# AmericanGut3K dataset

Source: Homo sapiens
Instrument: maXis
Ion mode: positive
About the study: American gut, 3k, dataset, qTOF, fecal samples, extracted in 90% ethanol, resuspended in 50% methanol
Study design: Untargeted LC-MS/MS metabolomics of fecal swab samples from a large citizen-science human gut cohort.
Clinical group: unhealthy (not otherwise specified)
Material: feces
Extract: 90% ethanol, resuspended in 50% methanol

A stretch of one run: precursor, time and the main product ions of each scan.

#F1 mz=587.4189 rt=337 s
89.0600 [6%]
133.0871 [8%]
199.1690 [100%]
200.1727 [13%]
569.3894 [21%]
570.3950 [7%]
587.4205 [17%]

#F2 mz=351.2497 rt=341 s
85.0910 [4%]
89.0569 [3%]
145.0582 [6%]
149.1316 [4%]
165.0660 [4%]
191.1761 [6%]
193.1396 [5%]
209.1841 [5%]
213.0228 [6%]
213.0648 [5%]
223.1222 [3%]
236.1327 [3%]
269.2095 [5%]
311.1121 [4%]
314.1855 [4%]
336.1701 [5%]
341.1841 [6%]
343.1843 [4%]
349.1595 [10%]
349.2597 [6%]
351.2507 [100%]

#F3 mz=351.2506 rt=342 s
84.0884 [6%]
95.0844 [5%]
105.0719 [9%]
109.0969 [6%]
123.1185 [6%]
127.0372 [5%]
139.1456 [6%]
184.0796 [6%]
199.0380 [5%]
223.1544 [6%]
229.0527 [7%]
280.2680 [6%]
303.1271 [8%]
307.1670 [6%]
314.1759 [8%]
325.1552 [9%]
332.7146 [6%]
335.2802 [9%]
336.2972 [6%]
338.0808 [6%]
349.1891 [14%]
351.2495 [100%]

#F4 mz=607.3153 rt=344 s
82.0780 [12%]
93.0735 [10%]
102.0667 [9%]
133.0852 [17%]
166.0934 [13%]
171.0106 [12%]
187.1238 [13%]
193.0800 [20%]
213.1586 [8%]
226.0751 [8%]
252.1483 [9%]
257.1153 [8%]
257.2541 [9%]
271.1606 [15%]
283.2787 [11%]
291.2004 [16%]
309.9913 [8%]
342.1891 [9%]
375.2311 [8%]
390.2525 [9%]
393.2176 [13%]
427.2549 [8%]
441.2339 [9%]
461.2222 [8%]
501.9897 [10%]
542.5305 [9%]
547.2817 [10%]
556.3522 [100%]
556.8542 [58%]
557.0916 [12%]
557.3521 [26%]
565.8915 [10%]
577.1444 [9%]
601.1243 [9%]
605.3178 [10%]
607.3190 [85%]

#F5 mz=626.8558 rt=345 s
89.0604 [7%]
155.1030 [10%]
173.0347 [6%]
210.9174 [8%]
233.0714 [6%]
236.0593 [6%]
244.9246 [7%]
245.9378 [17%]
246.9195 [7%]
254.9267 [6%]
267.9408 [7%]
272.9392 [9%]
289.9412 [7%]
309.9467 [14%]
349.9587 [7%]
352.9670 [9%]
375.1991 [7%]
394.9504 [8%]
476.9973 [7%]
542.0037 [7%]
559.0140 [8%]
575.8903 [18%]
576.3926 [18%]
578.3200 [8%]
578.3680 [69%]
578.8663 [26%]
579.3644 [7%]
579.8716 [7%]
589.3851 [8%]
622.0349 [7%]
623.0288 [97%]
623.3090 [12%]
623.9438 [7%]
624.0325 [100%]
625.0356 [17%]
625.3229 [8%]

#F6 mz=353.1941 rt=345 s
75.0261 [12%]
79.0195 [9%]
83.0113 [8%]
99.0458 [7%]
114.0210 [6%]
120.0809 [8%]
121.0657 [10%]
145.1049 [13%]
151.1457 [12%]
164.0765 [6%]
195.1208 [21%]
225.1416 [7%]
234.1478 [7%]
239.2312 [7%]
291.1932 [10%]
293.1660 [13%]
303.1931 [13%]
329.1659 [8%]
335.2899 [5%]
351.1572 [6%]
351.2755 [16%]
353.1960 [100%]

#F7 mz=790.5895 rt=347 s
89.0601 [17%]
95.0903 [15%]
97.0627 [19%]
117.0894 [13%]
120.0911 [14%]
124.0855 [16%]
133.0889 [13%]
162.1014 [12%]
175.1308 [31%]
178.0204 [16%]
185.1348 [14%]
187.1149 [18%]
189.1139 [13%]
220.1350 [13%]
251.1616 [14%]
271.2044 [16%]
283.1848 [12%]
301.1608 [13%]
325.2008 [16%]
337.2138 [12%]
347.2075 [22%]
382.4609 [13%]
385.1815 [16%]
486.2216 [15%]
561.3087 [16%]
613.8176 [13%]
639.7015 [19%]
669.4019 [16%]
689.1089 [13%]
693.4691 [15%]
698.1772 [14%]
712.2666 [13%]
787.2400 [15%]
788.5128 [17%]
788.9784 [17%]
790.5964 [100%]

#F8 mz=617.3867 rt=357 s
133.0859 [11%]
204.9721 [14%]
212.9150 [18%]
227.9279 [13%]
228.9079 [14%]
232.9249 [12%]
241.9435 [11%]
243.9394 [29%]
245.9365 [43%]
246.9174 [22%]
247.9326 [27%]
250.9083 [13%]
267.9412 [18%]
269.9359 [16%]
274.9315 [28%]
277.0901 [18%]
287.9471 [25%]
288.9294 [12%]
289.9433 [27%]
290.9271 [16%]
311.9481 [22%]
329.9624 [17%]
331.9549 [31%]
349.9608 [16%]
351.9602 [27%]
352.9418 [12%]
393.9698 [41%]
411.9810 [12%]
413.9775 [29%]
415.9670 [19%]
455.9876 [22%]
475.9908 [27%]
477.9877 [33%]
540.0062 [82%]
558.0142 [42%]
617.3852 [100%]

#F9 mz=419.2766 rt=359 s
81.0711 [4%]
87.0431 [4%]
122.0267 [6%]
141.0876 [4%]
155.0085 [6%]
160.0428 [4%]
163.0771 [4%]
173.0183 [4%]
177.0844 [4%]
178.0538 [5%]
183.0426 [4%]
184.0417 [5%]
193.1209 [7%]
199.1479 [5%]
199.1848 [5%]
215.1474 [4%]
241.1936 [5%]
250.2582 [8%]
251.1530 [4%]
281.2398 [4%]
285.1469 [5%]
287.1476 [5%]
295.1056 [4%]
299.2499 [5%]
312.2557 [5%]
342.2542 [7%]
344.2243 [4%]
353.2016 [4%]
383.3275 [4%]
391.2405 [5%]
399.3283 [8%]
401.3463 [4%]
402.2345 [4%]
417.2544 [10%]
417.3454 [8%]
419.2729 [100%]

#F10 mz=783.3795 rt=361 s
119.0834 [12%]
121.0659 [9%]
133.0851 [13%]
161.1190 [7%]
175.1475 [8%]
221.1396 [10%]
233.1413 [7%]
262.1248 [11%]
273.2162 [11%]
276.1577 [17%]
411.7844 [8%]
423.2474 [10%]
484.2606 [9%]
517.2908 [8%]
537.3856 [8%]
541.3088 [16%]
543.3387 [12%]
566.2886 [10%]
570.8883 [8%]
601.3340 [13%]
644.8852 [7%]
661.3079 [9%]
661.3585 [18%]
663.3358 [14%]
723.3656 [21%]
724.3579 [11%]
734.3593 [8%]
759.0557 [9%]
777.4783 [9%]
779.3945 [19%]
780.3883 [20%]
780.4715 [12%]
781.0270 [9%]
781.3976 [100%]
781.4937 [15%]
783.3898 [68%]

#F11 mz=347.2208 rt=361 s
81.0699 [5%]
95.0148 [7%]
95.0861 [10%]
119.0846 [6%]
122.9883 [6%]
123.0442 [7%]
129.0805 [9%]
145.1111 [7%]
150.0968 [7%]
151.1453 [6%]
165.0922 [9%]
173.0926 [8%]
181.1128 [6%]
189.0899 [8%]
193.0948 [9%]
193.1235 [16%]
194.1240 [8%]
199.0141 [6%]
205.1252 [6%]
207.1100 [8%]
217.1232 [8%]
219.1284 [9%]
226.0293 [9%]
230.0269 [9%]
259.1740 [8%]
263.2217 [6%]
267.0231 [6%]
269.1548 [6%]
273.2451 [6%]
284.2965 [8%]
295.0458 [8%]
301.2095 [17%]
311.0871 [9%]
329.2172 [17%]
345.2315 [10%]
347.2249 [100%]

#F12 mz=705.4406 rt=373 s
85.1010 [4%]
87.0438 [5%]
89.0595 [18%]
121.0643 [4%]
133.0853 [24%]
155.0998 [4%]
165.0915 [3%]
177.1115 [11%]
199.1260 [5%]
221.1392 [9%]
227.2009 [100%]
228.2036 [20%]
247.2052 [5%]
265.1661 [5%]
291.2311 [6%]
309.1935 [3%]
407.2043 [3%]
451.2283 [3%]
507.2784 [5%]
685.4769 [8%]
686.4815 [4%]
694.4307 [5%]
702.5009 [45%]
702.9457 [42%]
703.4485 [30%]
703.5039 [20%]

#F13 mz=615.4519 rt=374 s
89.0593 [11%]
133.0857 [15%]
177.1124 [12%]
199.1259 [4%]
221.1398 [5%]
227.2007 [100%]
228.2052 [14%]
243.1524 [3%]
247.2064 [4%]
291.2327 [4%]
597.4208 [23%]
598.4255 [8%]
615.4492 [20%]

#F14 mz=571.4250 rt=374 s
89.0595 [9%]
133.0858 [9%]
177.1122 [7%]
227.2011 [100%]
228.2042 [16%]
553.3950 [17%]
554.3987 [5%]
571.4238 [10%]

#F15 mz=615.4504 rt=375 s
89.0599 [11%]
133.0856 [12%]
177.1120 [7%]
221.1393 [3%]
227.2006 [100%]
228.2029 [15%]
291.2328 [4%]
597.4213 [16%]
598.4251 [5%]
615.4514 [15%]

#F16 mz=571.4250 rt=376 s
89.0599 [9%]
133.0859 [12%]
177.1114 [7%]
227.2005 [100%]
228.2037 [14%]
553.3951 [20%]
554.3972 [5%]
571.4229 [11%]

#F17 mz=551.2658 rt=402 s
98.0729 [5%]
102.0676 [6%]
111.0816 [6%]
128.1131 [6%]
131.0697 [5%]
133.0871 [11%]
135.1144 [8%]
165.0896 [7%]
183.2138 [6%]
209.1046 [9%]
227.2074 [7%]
231.2118 [16%]
255.2377 [12%]
282.1600 [6%]
299.1758 [6%]
333.2215 [6%]
333.7207 [7%]
352.2527 [8%]
382.8740 [6%]
391.2957 [7%]
408.1826 [6%]
410.2247 [7%]
422.2384 [6%]
423.2598 [7%]
433.2979 [7%]
435.2145 [7%]
451.2499 [7%]
471.2907 [6%]
480.3061 [6%]
493.2707 [11%]
493.3132 [13%]
495.2673 [9%]
523.2670 [10%]
523.2869 [11%]
549.3408 [38%]
551.2634 [100%]

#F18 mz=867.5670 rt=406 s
89.0608 [2%]
109.1026 [1%]
121.0694 [1%]
129.1030 [1%]
133.0836 [2%]
163.1177 [1%]
191.1444 [1%]
199.1331 [2%]
215.1809 [1%]
222.2257 [2%]
255.2307 [8%]
256.2391 [6%]
257.2389 [1%]
291.2242 [1%]
319.1690 [1%]
335.2641 [1%]
345.1854 [1%]
358.2679 [2%]
371.0151 [1%]
407.2028 [2%]
471.3582 [1%]
501.1859 [1%]
569.3846 [1%]
667.9590 [1%]
691.4531 [1%]
705.7627 [1%]
780.4833 [1%]
808.6887 [1%]
863.4554 [1%]
863.6091 [5%]
864.5177 [2%]
864.6260 [3%]
865.4921 [4%]
865.6172 [1%]
866.0495 [3%]
867.5648 [100%]

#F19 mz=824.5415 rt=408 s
89.0612 [2%]
105.0687 [2%]
133.0844 [3%]
145.0998 [1%]
161.1368 [1%]
177.1158 [2%]
187.1505 [1%]
247.1989 [1%]
255.2322 [4%]
257.2366 [1%]
261.9077 [1%]
327.9062 [1%]
558.5963 [1%]
585.3965 [1%]
595.3298 [2%]
649.3848 [1%]
709.4252 [1%]
721.3983 [1%]
764.3740 [1%]
764.4160 [1%]
764.4567 [1%]
765.4515 [2%]
769.4501 [2%]
820.5193 [2%]
820.5971 [1%]
820.6581 [1%]
821.4851 [1%]
821.5863 [1%]
822.0239 [2%]
822.1726 [1%]
822.4764 [1%]
822.5513 [1%]
822.8481 [1%]
823.0191 [2%]
824.5450 [100%]

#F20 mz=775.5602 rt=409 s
89.0597 [5%]
133.0853 [9%]
177.1125 [4%]
255.2320 [100%]
256.2365 [15%]
757.5302 [5%]
775.5610 [19%]

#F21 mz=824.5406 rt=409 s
89.0623 [3%]
93.9689 [3%]
123.1150 [4%]
129.0699 [5%]
131.0842 [4%]
133.0838 [3%]
190.1363 [3%]
247.2110 [3%]
255.2289 [6%]
265.1668 [3%]
281.1146 [3%]
391.2948 [3%]
399.3283 [3%]
403.2626 [3%]
409.3061 [5%]
418.7856 [3%]
465.3316 [3%]
469.3261 [5%]
520.7388 [4%]
523.3100 [3%]
595.3232 [5%]
645.4017 [3%]
655.1569 [3%]
703.4088 [3%]
706.4106 [3%]
709.3951 [3%]
763.3849 [6%]
764.4055 [3%]
765.4562 [5%]
765.5089 [3%]
794.8107 [3%]
798.2098 [4%]
821.5443 [3%]
822.0064 [3%]
822.5303 [4%]
824.5400 [100%]

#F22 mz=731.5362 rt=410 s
89.0602 [10%]
133.0855 [6%]
255.2324 [100%]
256.2354 [20%]
257.2406 [4%]
311.2730 [4%]
671.3970 [4%]
713.5031 [10%]
731.5344 [18%]

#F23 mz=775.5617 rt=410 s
87.0435 [4%]
89.0595 [7%]
117.0708 [4%]
121.0645 [4%]
133.0852 [8%]
135.1161 [3%]
177.1136 [4%]
255.2313 [100%]
256.2343 [22%]
551.3068 [5%]
757.5316 [8%]
772.4620 [5%]
774.0165 [3%]
775.5626 [35%]

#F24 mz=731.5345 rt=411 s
89.0598 [8%]
133.0878 [4%]
255.2318 [100%]
256.2356 [17%]
311.2704 [6%]
371.2949 [3%]
551.3566 [3%]
611.3674 [3%]
671.3944 [4%]
672.3939 [3%]
713.5053 [3%]
731.5333 [16%]

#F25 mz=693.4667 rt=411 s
691.4609 [100%]
693.4683 [10%]

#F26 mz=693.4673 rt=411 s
691.4605 [100%]
693.4675 [10%]

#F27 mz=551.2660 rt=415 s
133.0871 [6%]
255.2322 [82%]
256.2369 [7%]
407.2241 [5%]
410.2065 [2%]
420.1890 [3%]
421.2043 [4%]
422.2018 [3%]
433.2907 [4%]
435.2183 [8%]
450.2455 [4%]
463.2105 [6%]
493.3112 [3%]
509.2578 [3%]
523.2759 [5%]
537.3988 [13%]
538.4020 [3%]
549.3527 [4%]
551.2632 [100%]

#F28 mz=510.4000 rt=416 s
89.0601 [4%]
109.1026 [5%]
177.1150 [7%]
255.2319 [100%]
256.2346 [29%]
331.2649 [3%]
448.2774 [6%]
449.2887 [4%]
493.3674 [8%]
494.3724 [8%]
507.3034 [9%]
508.2863 [10%]
508.3239 [4%]
510.4029 [13%]

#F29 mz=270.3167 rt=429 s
79.0528 [7%]
96.0878 [6%]
153.1261 [7%]
160.1141 [10%]
171.1156 [8%]
184.0766 [10%]
200.1651 [5%]
230.1323 [7%]
254.1358 [6%]
270.3171 [100%]

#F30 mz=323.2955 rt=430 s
81.0217 [6%]
84.0877 [9%]
85.1027 [9%]
87.0413 [6%]
95.0935 [10%]
107.0878 [7%]
123.1200 [18%]
135.1153 [9%]
137.0970 [11%]
137.1323 [6%]
149.1259 [8%]
163.1487 [9%]
165.1668 [6%]
179.1414 [8%]
191.1782 [13%]
205.1950 [6%]
213.0192 [6%]
240.2740 [14%]
262.2622 [7%]
263.0892 [6%]
270.1222 [11%]
287.2721 [6%]
305.2825 [5%]
321.2204 [7%]
321.2452 [6%]
323.2977 [100%]

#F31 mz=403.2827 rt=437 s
85.1003 [5%]
95.0857 [7%]
96.0874 [6%]
109.1045 [7%]
116.9891 [6%]
117.9576 [6%]
125.0960 [7%]
147.1133 [5%]
163.1454 [5%]
171.1340 [5%]
186.1922 [5%]
245.1691 [4%]
262.0850 [6%]
274.1045 [9%]
321.2105 [8%]
325.8631 [7%]
340.3545 [6%]
345.2692 [5%]
363.2334 [5%]
374.3206 [5%]
378.2840 [4%]
383.0507 [6%]
384.3624 [4%]
401.2695 [15%]
403.2822 [100%]

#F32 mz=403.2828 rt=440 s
97.0646 [2%]
122.1041 [2%]
125.0213 [2%]
157.1616 [1%]
171.1354 [3%]
175.1466 [3%]
177.1283 [2%]
201.0423 [2%]
203.1377 [2%]
221.2229 [2%]
255.1938 [1%]
271.1977 [2%]
277.2247 [2%]
281.2263 [1%]
281.2857 [2%]
310.2610 [2%]
336.4138 [1%]
340.3531 [1%]
367.3345 [2%]
385.3558 [2%]
401.2865 [2%]
401.3431 [12%]
403.2816 [100%]

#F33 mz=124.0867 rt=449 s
123.0902 [11%]
123.1189 [5%]
124.0348 [3%]
124.0872 [100%]

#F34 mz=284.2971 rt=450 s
97.1007 [13%]
116.1041 [10%]
129.0676 [9%]
161.1272 [6%]
181.0993 [7%]
242.2478 [12%]
244.1224 [8%]
244.1689 [6%]
259.8930 [9%]
265.2519 [7%]
282.2915 [10%]
284.2971 [100%]

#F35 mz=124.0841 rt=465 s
83.0619 [2%]
90.9995 [3%]
124.0863 [100%]

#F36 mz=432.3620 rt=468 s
83.0904 [3%]
98.9861 [7%]
100.1196 [3%]
123.0792 [3%]
150.0666 [8%]
151.0749 [68%]
205.1052 [3%]
231.1442 [3%]
413.3422 [3%]
414.3483 [100%]
415.3506 [22%]
430.3259 [5%]
432.3582 [17%]

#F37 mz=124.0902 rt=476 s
83.0603 [1%]
84.0441 [1%]
124.0864 [100%]

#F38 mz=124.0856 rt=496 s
82.0560 [1%]
83.0595 [1%]
124.0871 [100%]

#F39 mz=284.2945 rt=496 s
101.0574 [7%]
187.0707 [8%]
227.0351 [6%]
238.2479 [5%]
241.8521 [4%]
242.2866 [4%]
266.2792 [4%]
282.2827 [5%]
284.2967 [100%]

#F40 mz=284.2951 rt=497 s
133.0806 [6%]
141.1328 [8%]
185.1325 [5%]
186.1822 [6%]
214.2077 [8%]
214.8897 [5%]
223.2410 [5%]
230.1194 [4%]
242.2410 [5%]
282.2756 [6%]
284.2967 [100%]
